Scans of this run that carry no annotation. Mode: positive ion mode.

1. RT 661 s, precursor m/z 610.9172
(270.975,100)
(200.953,80)
(135.005,65)
(355.065,63)
(239.098,36)
(356.069,25)
(226.956,22)
(285.006,19)
(299.066,14)
(373.072,12)
(250.253,12)
(357.075,11)
(162.052,10)
(269.962,10)

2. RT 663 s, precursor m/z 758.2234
(299.060,100)
(239.094,44)
(359.023,38)
(355.068,30)
(167.057,28)
(225.043,27)
(300.062,21)
(415.028,16)
(301.063,16)
(226.951,15)
(429.090,13)
(356.073,13)
(149.045,12)
(360.029,12)

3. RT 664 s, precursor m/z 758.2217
(299.060,100)
(359.026,60)
(239.095,48)
(167.057,42)
(415.036,28)
(355.067,26)
(300.061,26)
(225.043,22)
(301.056,16)
(429.088,15)
(344.976,15)
(281.049,15)
(360.028,13)
(149.046,11)

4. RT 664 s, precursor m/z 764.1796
(764.179,100)
(301.058,9)
(299.061,8)
(300.060,8)
(630.575,7)
(361.022,7)
(167.056,5)
(417.029,4)
(359.024,4)
(360.027,4)
(241.090,4)
(225.043,4)
(226.952,4)
(239.093,3)

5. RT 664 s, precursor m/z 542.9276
(135.005,100)
(200.954,15)
(270.975,12)
(202.995,9)
(136.009,9)
(158.965,7)
(175.037,5)
(341.201,5)
(140.070,5)

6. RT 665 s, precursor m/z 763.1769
(763.177,100)
(299.061,12)
(301.058,8)
(167.057,7)
(359.027,7)
(300.061,6)
(239.093,6)
(360.027,5)
(361.026,5)
(225.044,4)
(355.069,3)
(357.068,3)
(417.030,2)
(431.086,2)

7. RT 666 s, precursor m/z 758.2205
(299.060,100)
(359.026,60)
(239.094,45)
(167.056,41)
(355.067,28)
(225.042,27)
(415.034,24)
(300.061,24)
(360.027,21)
(429.086,18)
(281.049,14)
(416.037,11)
(301.058,11)
(356.065,11)

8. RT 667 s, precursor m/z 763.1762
(763.177,100)
(299.061,10)
(300.061,6)
(167.055,6)
(301.058,5)
(239.094,5)
(360.024,5)
(361.024,5)
(359.028,5)
(355.068,3)
(415.032,3)
(225.043,2)
(417.031,2)
(240.095,2)

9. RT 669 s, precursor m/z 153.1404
(153.139,100)
(96.083,7)
(125.110,5)
(100.995,4)
(98.085,3)
(110.097,3)

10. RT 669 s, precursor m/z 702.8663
(226.952,100)
(158.967,30)
(362.915,11)
(184.075,11)
(294.938,8)
(227.954,5)
(294.911,4)
(135.005,4)
(631.586,4)
(162.050,3)
(632.588,3)
(228.933,2)

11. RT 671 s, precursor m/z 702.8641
(226.951,100)
(158.965,33)
(184.075,13)
(362.926,10)
(631.569,7)
(294.936,6)
(227.950,4)
(228.951,3)
(363.940,3)
(430.884,2)
(362.867,2)
(216.930,2)

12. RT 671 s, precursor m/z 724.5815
(656.590,100)
(657.598,46)
(685.427,28)
(226.955,21)
(542.496,21)
(656.529,20)
(658.607,18)
(666.468,12)
(146.985,11)
(656.469,10)
(686.431,9)
(120.991,9)
(158.969,9)
(314.033,7)

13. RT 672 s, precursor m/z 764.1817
(764.181,100)
(167.057,10)
(301.056,10)
(361.021,8)
(299.057,7)
(300.059,7)
(239.093,6)
(240.095,6)
(360.028,6)
(359.024,6)
(355.070,5)
(302.061,5)
(630.575,5)
(226.949,5)

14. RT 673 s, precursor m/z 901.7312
(226.950,100)
(901.725,39)
(362.918,18)
(158.969,17)
(764.192,14)
(270.978,14)
(294.935,11)
(621.494,10)
(430.917,10)
(765.176,9)
(135.008,8)
(763.090,7)
(630.555,7)
(560.973,7)

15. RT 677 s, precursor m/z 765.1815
(763.180,100)
(765.181,64)
(226.949,31)
(270.980,17)
(158.968,11)
(241.089,10)
(763.075,9)
(630.578,9)
(218.919,7)
(176.069,5)
(301.039,5)
(421.235,5)
(359.035,5)
(354.984,5)

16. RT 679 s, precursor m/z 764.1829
(764.178,100)
(226.956,65)
(135.009,32)
(158.965,30)
(421.230,29)
(167.054,28)
(241.097,25)
(270.975,23)
(286.980,22)
(218.925,18)
(299.056,18)
(356.050,18)
(240.105,16)
(200.952,16)

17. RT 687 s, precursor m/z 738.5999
(670.610,100)
(671.619,46)
(226.950,41)
(158.968,19)
(672.628,12)
(672.584,11)
(135.004,11)
(671.524,11)
(670.494,10)
(670.439,9)
(184.073,9)
(176.062,7)
(672.526,6)
(327.227,6)

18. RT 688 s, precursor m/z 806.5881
(670.610,100)
(671.616,56)
(226.946,14)
(184.074,14)
(672.628,14)
(158.967,11)
(146.981,8)
(674.615,8)
(671.527,8)
(270.985,7)
(673.639,6)
(670.484,6)
(362.870,4)
(625.505,4)

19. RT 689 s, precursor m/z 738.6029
(670.607,100)
(671.611,44)
(226.952,15)
(672.608,15)
(671.498,5)
(670.318,4)
(673.583,4)
(270.979,4)
(158.970,4)
(200.947,3)
(459.240,3)
(315.007,3)
(162.046,3)
(670.429,3)

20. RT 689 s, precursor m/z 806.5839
(670.611,100)
(671.622,42)
(226.951,24)
(671.528,15)
(672.610,13)
(270.979,12)
(362.924,11)
(184.073,9)
(671.457,5)
(674.558,5)
(162.052,5)
(158.971,5)
(146.985,5)
(201.952,5)

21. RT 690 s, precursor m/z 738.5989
(670.606,100)
(671.607,51)
(226.952,13)
(672.617,13)
(670.480,9)
(672.560,5)
(671.522,4)
(176.070,4)
(158.964,4)
(671.419,4)
(362.929,3)
(135.006,3)
(270.956,3)
(399.268,2)

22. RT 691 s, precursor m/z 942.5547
(226.952,100)
(158.968,35)
(670.598,13)
(362.925,12)
(671.614,11)
(294.928,9)
(270.982,9)
(877.733,6)
(355.166,4)
(270.070,4)
(265.976,4)
(406.951,4)
(878.692,3)

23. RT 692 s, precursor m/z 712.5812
(644.587,100)
(645.594,40)
(646.603,18)
(226.954,12)
(645.460,8)
(645.509,8)
(644.457,7)
(158.963,6)
(373.241,4)
(645.814,4)
(135.000,4)
(438.183,4)
(646.548,3)

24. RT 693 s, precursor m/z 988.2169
(226.952,100)
(988.227,65)
(158.968,19)
(226.918,14)
(270.973,10)
(134.998,7)
(361.016,7)
(430.910,6)
(355.070,6)
(294.914,6)
(299.049,6)
(225.048,5)
(447.904,5)
(850.650,5)

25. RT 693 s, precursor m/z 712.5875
(644.595,100)
(645.599,35)
(646.606,17)
(226.957,10)
(645.512,8)
(644.467,5)
(158.968,4)
(421.165,3)
(421.233,3)
(200.942,3)
(644.361,3)
(135.000,3)
(236.981,2)
(234.970,2)

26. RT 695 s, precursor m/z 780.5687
(644.595,100)
(645.599,53)
(646.604,12)
(184.070,10)
(146.985,9)
(158.961,8)
(645.480,6)
(226.947,5)
(120.945,3)
(302.977,3)
(167.999,3)

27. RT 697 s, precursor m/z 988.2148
(226.951,100)
(988.223,90)
(158.966,44)
(294.941,12)
(644.597,12)
(356.065,12)
(355.059,10)
(270.979,10)
(357.065,10)
(645.576,10)
(360.027,9)
(362.929,9)
(358.071,9)
(372.122,8)

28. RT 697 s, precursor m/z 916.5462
(226.951,100)
(158.963,25)
(645.615,12)
(294.938,11)
(644.583,10)
(644.618,6)
(270.967,6)
(406.949,6)
(200.953,5)
(352.901,5)
(226.868,5)
(644.486,5)
(135.000,4)
(784.604,4)

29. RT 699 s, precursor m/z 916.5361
(226.951,100)
(158.963,19)
(294.940,10)
(644.605,8)
(270.991,7)
(645.548,6)
(336.931,5)
(440.956,4)
(227.948,4)
(645.591,4)
(368.024,4)
(410.934,4)
(781.547,3)

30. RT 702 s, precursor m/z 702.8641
(226.951,100)
(158.965,28)
(184.075,15)
(362.929,7)
(227.953,5)
(294.939,4)
(162.051,4)
(158.912,3)
(228.941,2)

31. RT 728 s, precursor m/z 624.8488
(622.028,100)
(226.950,31)
(216.921,21)
(621.961,21)
(540.001,18)
(158.965,16)
(623.017,13)
(200.951,12)
(393.973,6)
(216.892,6)
(204.981,6)
(413.965,5)
(477.997,5)
(541.013,5)

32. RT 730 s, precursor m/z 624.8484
(622.031,100)
(226.952,26)
(623.024,21)
(540.015,21)
(158.966,16)
(200.950,15)
(216.922,14)
(477.983,12)
(621.867,9)
(475.978,7)
(541.006,5)
(413.985,5)
(351.955,5)
(557.973,5)

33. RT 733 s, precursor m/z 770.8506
(226.950,100)
(362.923,20)
(158.966,15)
(430.909,8)
(294.935,7)
(227.956,6)
(184.071,3)
(498.902,3)

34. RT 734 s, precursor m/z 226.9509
(162.993,100)
(164.990,16)
(162.957,12)
(174.986,5)
(154.081,4)
(164.959,4)
(184.220,4)

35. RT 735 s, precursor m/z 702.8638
(226.951,100)
(184.073,55)
(158.966,23)
(362.926,9)
(430.909,4)
(227.955,4)
(185.076,4)
(294.939,3)

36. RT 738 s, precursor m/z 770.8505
(226.951,100)
(362.926,14)
(158.963,12)
(430.912,11)
(184.074,6)
(336.930,4)
(294.931,4)
(227.953,3)
(200.954,2)
(542.488,2)
(146.981,2)
(404.912,2)

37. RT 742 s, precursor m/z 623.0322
(623.029,100)
(540.004,96)
(475.995,45)
(477.987,37)
(558.019,36)
(393.966,25)
(413.977,25)
(540.998,22)
(455.989,18)
(415.966,18)
(287.948,16)
(289.945,15)
(457.983,14)
(353.956,14)

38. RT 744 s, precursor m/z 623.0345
(623.028,100)
(540.007,99)
(477.992,49)
(558.011,47)
(455.988,31)
(393.972,28)
(475.991,23)
(413.974,22)
(331.956,16)
(415.971,14)
(351.960,14)
(289.946,12)
(541.001,12)
(457.983,11)

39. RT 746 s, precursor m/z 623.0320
(540.003,100)
(623.034,92)
(477.987,46)
(558.016,38)
(393.970,34)
(455.986,28)
(475.994,25)
(331.952,18)
(415.976,18)
(541.004,17)
(413.973,14)
(289.944,10)
(457.980,9)
(351.948,9)

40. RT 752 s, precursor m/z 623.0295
(623.034,100)
(540.007,86)
(477.990,36)
(558.017,32)
(455.989,21)
(475.991,20)
(415.973,17)
(393.965,15)
(331.953,14)
(541.002,11)
(413.973,10)
(351.959,6)
(559.020,6)
(290.923,5)

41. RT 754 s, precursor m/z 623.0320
(540.005,100)
(623.034,97)
(477.988,44)
(558.016,33)
(393.969,29)
(475.995,23)
(455.984,20)
(415.974,18)
(413.977,16)
(541.011,14)
(331.953,13)
(351.957,10)
(289.943,10)
(457.982,6)

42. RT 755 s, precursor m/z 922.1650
(301.141,100)
(302.143,12)
(644.021,3)
(303.135,2)

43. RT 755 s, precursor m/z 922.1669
(301.141,100)
(302.140,22)
(644.019,4)

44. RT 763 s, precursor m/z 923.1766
(301.140,100)
(302.143,17)
(644.017,4)
(303.131,2)
(319.153,2)
(643.956,2)

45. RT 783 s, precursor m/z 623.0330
(540.007,100)
(623.032,96)
(477.988,42)
(558.019,32)
(393.972,23)
(475.993,21)
(415.974,18)
(455.983,18)
(413.976,15)
(541.009,15)
(331.952,14)
(351.961,9)
(289.942,8)
(457.982,7)

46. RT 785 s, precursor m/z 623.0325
(540.005,100)
(623.032,98)
(477.988,42)
(558.019,39)
(393.967,24)
(475.994,23)
(455.986,22)
(413.976,17)
(415.973,16)
(541.001,13)
(331.952,12)
(351.960,10)
(289.944,8)
(457.989,7)

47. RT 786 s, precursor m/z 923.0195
(301.140,100)
(923.020,27)
(302.143,20)
(644.006,6)
(303.147,5)
(319.151,5)
(645.024,2)
(245.059,2)

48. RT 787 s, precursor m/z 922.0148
(301.140,100)
(922.013,94)
(302.146,14)
(301.025,3)
(790.006,3)
(644.014,3)
(677.971,2)

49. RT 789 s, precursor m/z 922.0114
(301.139,100)
(922.014,84)
(302.144,21)
(644.023,8)
(303.148,6)
(301.068,5)
(643.941,4)
(301.026,3)
(645.015,2)

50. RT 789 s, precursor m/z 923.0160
(301.141,100)
(302.143,18)
(923.026,16)
(644.010,9)
(303.139,3)
(301.049,2)

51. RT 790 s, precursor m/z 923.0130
(301.139,100)
(923.025,20)
(302.144,19)
(644.003,7)
(621.959,2)
(645.011,2)

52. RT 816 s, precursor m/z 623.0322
(540.006,100)
(623.033,91)
(477.988,41)
(558.017,36)
(475.995,25)
(393.968,21)
(455.988,20)
(413.977,17)
(415.972,14)
(331.953,12)
(541.007,12)
(351.959,10)
(289.944,8)
(457.988,7)

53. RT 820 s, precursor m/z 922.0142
(922.014,100)
(301.140,75)
(302.146,17)
(644.012,7)
(303.154,2)
(301.056,2)
(643.884,2)

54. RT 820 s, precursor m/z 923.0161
(301.139,100)
(923.017,34)
(302.143,17)
(644.003,7)
(302.083,7)
(645.010,3)
(342.130,3)
(303.117,3)
(644.977,2)
(836.387,2)
(498.143,2)

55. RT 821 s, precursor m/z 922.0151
(922.018,100)
(301.138,43)
(302.143,6)
(789.961,3)
(644.010,3)
(301.078,2)
(453.960,2)
(303.136,2)
(677.982,2)
(761.017,2)
(359.929,2)
(590.261,1)
(343.183,1)
(598.671,1)

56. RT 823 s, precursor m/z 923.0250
(301.141,100)
(923.013,32)
(302.145,25)
(301.085,10)
(643.990,6)
(645.022,3)
(301.052,3)
(319.125,3)
(303.058,3)
(301.017,3)
(790.006,3)
(442.837,2)

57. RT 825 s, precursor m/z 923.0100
(301.140,100)
(923.013,49)
(302.143,20)
(644.017,11)
(303.141,6)
(301.060,5)
(645.022,5)
(678.005,3)
(594.999,3)

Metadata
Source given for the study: animalia
Instrument: maXis
Preparation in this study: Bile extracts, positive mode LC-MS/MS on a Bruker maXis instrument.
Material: bile
Method: positive mode LC-MS/MS, maXis
Study: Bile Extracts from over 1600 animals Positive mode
